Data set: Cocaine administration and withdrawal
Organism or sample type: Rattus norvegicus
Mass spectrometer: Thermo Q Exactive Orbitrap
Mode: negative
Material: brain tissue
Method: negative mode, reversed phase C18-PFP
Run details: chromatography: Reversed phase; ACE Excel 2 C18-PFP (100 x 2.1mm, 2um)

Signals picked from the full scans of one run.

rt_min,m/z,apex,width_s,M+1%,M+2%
6.16,287.2,7.8e3,7,-,-
6.16,324.4,6.8e3,2,-,-
6.16,367.5,6.6e3,3,-,-
6.16,679.7,6.1e3,2,-,-
6.16,668.7,6.1e3,3,-,-
6.16,703.2,6.0e3,5,-,-
6.17,936.1,2.5e4,7,-,-
6.17,665.8,1.6e4,8,-,-
6.17,465.5,1.2e4,3,-,-
6.17,964.8,1.1e4,9,-,-
6.17,967.0,1.1e4,5,63,-
6.17,923.2,1.0e4,11,-,-
6.17,716.0,9.0e3,3,-,-
6.17,771.0,8.0e3,5,-,-
6.17,818.2,7.9e3,3,-,-
6.17,250.7,7.7e3,3,-,-
6.17,840.7,7.1e3,3,-,-
6.17,711.0,7.0e3,4,-,-
6.17,562.6,6.9e3,6,-,-
6.17,407.5,6.1e3,3,-,-
6.17,357.2,5.8e3,5,-,-
6.18,833.7,3.4e4,9,-,-
6.18,868.3,1.3e4,3,-,-
6.18,688.2,1.1e4,4,-,-
6.18,426.4,9.8e3,3,-,-
6.18,853.8,7.5e3,5,-,-
6.18,842.8,6.9e3,5,-,-
6.18,771.7,6.8e3,5,-,-
6.18,605.9,6.6e3,8,-,-
6.18,616.5,6.3e3,6,-,-
6.19,917.2,2.1e4,12,-,-
6.19,441.4,1.8e4,3,41,15
6.19,821.5,1.3e4,4,-,-
6.19,882.7,1.3e4,9,-,-
6.19,706.6,1.0e4,3,-,-
6.19,675.7,9.6e3,4,-,-
6.19,839.8,8.0e3,3,-,-
6.19,922.0,7.8e3,4,-,-
6.19,948.4,7.0e3,2,-,-
6.20,863.4,3.3e4,14,-,-
6.20,425.4,1.8e4,2,-,-
6.20,892.2,1.8e4,8,71,-
6.20,481.4,1.0e4,5,-,-
6.20,882.0,8.9e3,5,-,-
6.20,852.7,7.7e3,7,-,-
6.20,742.5,5.9e3,6,-,-
6.20,123.0,5.8e3,4,-,-
6.20,811.7,2.2e4,18,-,-
6.20,911.3,1.8e4,4,-,-
6.20,942.3,1.4e4,6,-,-
6.20,915.2,1.2e4,2,-,-
6.20,534.6,8.5e3,3,-,-
6.20,400.6,7.9e3,6,-,-
6.20,792.4,7.4e3,4,-,-
6.20,825.5,7.0e3,6,-,-
6.20,699.5,6.8e3,4,-,-
6.20,774.8,6.4e3,6,-,-
6.20,676.0,6.2e3,2,-,-
6.21,978.2,3.3e4,5,-,-
6.21,960.0,2.2e4,14,65,-
6.21,398.8,1.9e4,2,-,-
6.21,937.2,1.7e4,5,92,-
6.21,982.3,1.5e4,2,-,-
6.21,822.4,1.4e4,14,-,-
6.21,931.0,1.4e4,6,81,-
6.21,869.9,1.4e4,5,-,-
6.21,597.3,1.1e4,3,-,-
6.21,280.5,9.0e3,3,-,-
6.21,883.0,8.1e3,5,-,-
6.21,638.6,7.9e3,6,-,-
6.21,762.5,6.5e3,6,-,-
6.22,864.3,2.7e4,5,-,-
6.22,958.8,2.1e4,3,-,-
6.22,898.0,1.5e4,3,-,-
6.22,355.0,1.3e4,3,-,-
6.22,282.3,1.3e4,4,-,-
6.22,622.8,8.9e3,4,-,-
6.22,638.9,8.8e3,5,-,-
6.22,691.2,8.4e3,3,-,-
6.22,689.1,8.3e3,4,-,-
6.22,183.2,8.3e3,5,-,-
6.22,984.7,6.8e3,6,-,-
6.22,712.7,5.9e3,6,-,-
6.23,833.5,2.4e4,3,-,-
6.23,854.5,1.9e4,5,-,-
6.23,940.1,1.7e4,4,-,-
6.23,992.0,1.5e4,4,-,-
6.23,909.3,1.4e4,8,-,-
6.23,821.8,1.4e4,4,-,-
6.23,906.4,1.2e4,4,-,-
6.23,947.5,1.1e4,4,53,-
6.23,968.1,1.0e4,5,-,-
6.23,700.8,9.2e3,7,-,-
6.23,373.1,8.7e3,3,-,-
6.23,748.7,8.2e3,4,-,-
6.23,713.6,7.9e3,2,-,-
6.23,250.3,7.8e3,3,-,-
6.23,482.6,7.6e3,7,-,-
6.23,998.0,6.9e3,4,-,-
6.23,322.4,6.6e3,7,-,-
6.23,709.5,6.1e3,5,-,-
6.23,805.8,6.0e3,3,-,-
6.23,980.1,2.5e4,5,-,-
6.23,992.3,1.4e4,6,-,-
6.23,931.8,1.3e4,4,-,-
6.23,970.1,1.2e4,3,-,-
6.23,943.2,1.2e4,3,-,-
6.23,977.6,1.1e4,4,-,-
6.23,985.2,9.7e3,2,72,-
6.23,915.5,9.7e3,2,-,-
6.23,991.4,9.3e3,2,-,-
6.23,716.8,9.2e3,13,-,-
6.23,805.2,9.1e3,4,-,-
6.23,797.6,8.9e3,6,71,-
6.23,933.2,6.3e3,4,-,-
6.24,981.5,2.0e4,4,40,-
6.24,972.8,1.7e4,3,-,-
6.24,944.0,1.6e4,7,77,-
6.24,982.8,1.5e4,2,40,-
6.24,993.6,1.4e4,6,77,-
6.24,823.0,1.3e4,1,-,-
6.24,966.5,1.1e4,6,-,-
6.24,954.2,9.3e3,5,-,-
6.24,828.1,7.9e3,3,-,-
6.24,951.0,7.4e3,3,-,-
6.24,908.8,7.3e3,6,-,-
6.24,959.3,7.0e3,4,-,-
6.24,990.5,6.8e3,3,-,-
6.24,866.5,6.7e3,4,-,-
6.24,999.8,6.5e3,5,-,-
6.24,989.2,6.3e3,3,-,-
6.24,795.4,6.2e3,3,-,-
6.24,813.8,5.8e3,4,-,-
6.25,980.6,1.6e4,3,-,-
6.25,950.5,1.1e4,2,-,-
6.25,919.3,9.7e3,10,-,-
6.25,792.7,8.5e3,2,-,-
6.25,753.8,8.2e3,4,-,-
6.25,826.2,7.9e3,3,-,-
6.25,773.0,7.0e3,2,-,-
6.25,920.8,6.8e3,6,-,-
6.25,907.0,6.7e3,4,-,-
6.25,984.1,6.5e3,4,-,-
6.25,865.2,6.0e3,1,-,-
6.26,250.8,2.1e4,7,-,-
6.26,185.0,1.8e4,7,-,-
6.26,784.8,1.1e4,7,-,-
6.26,976.2,8.9e3,3,-,-
6.26,264.7,7.7e3,6,-,-
6.26,989.6,6.0e3,3,-,-
6.26,680.1,5.7e3,4,-,-
6.27,440.6,3.7e4,2,7,8
6.27,334.7,2.8e4,5,-,-
6.27,484.6,2.7e4,3,-,-
6.27,145.0,2.1e4,8,8,-
6.27,272.8,1.8e4,6,10,-
6.27,228.8,1.7e4,7,-,-
6.27,506.9,1.5e4,4,-,-
6.27,824.8,1.4e4,3,-,-
6.27,612.8,1.4e4,3,-,-
6.27,378.8,1.2e4,5,-,-
6.27,348.0,1.0e4,3,-,-
6.27,167.0,1.0e4,7,-,-
6.27,286.8,9.4e3,5,-,-
6.27,389.8,8.0e3,3,31,-
6.27,454.7,7.0e3,4,-,-
6.27,101.0,1.7e4,9,-,-
6.27,370.8,1.2e4,5,25,-
6.27,590.5,9.3e3,3,27,-
6.27,189.0,8.7e3,6,-,-
6.27,348.7,7.6e3,4,-,-
6.27,416.8,7.0e3,5,-,-
6.27,454.0,6.6e3,2,-,-
6.27,436.9,6.2e3,6,-,-
6.27,414.6,5.8e3,4,-,-
6.28,356.7,2.7e4,5,10,-
6.28,334.2,9.0e3,4,-,-
6.29,440.0,7.3e3,6,-,-
6.34,350.8,5.7e3,5,28,-
6.35,244.9,5.7e3,5,-,-
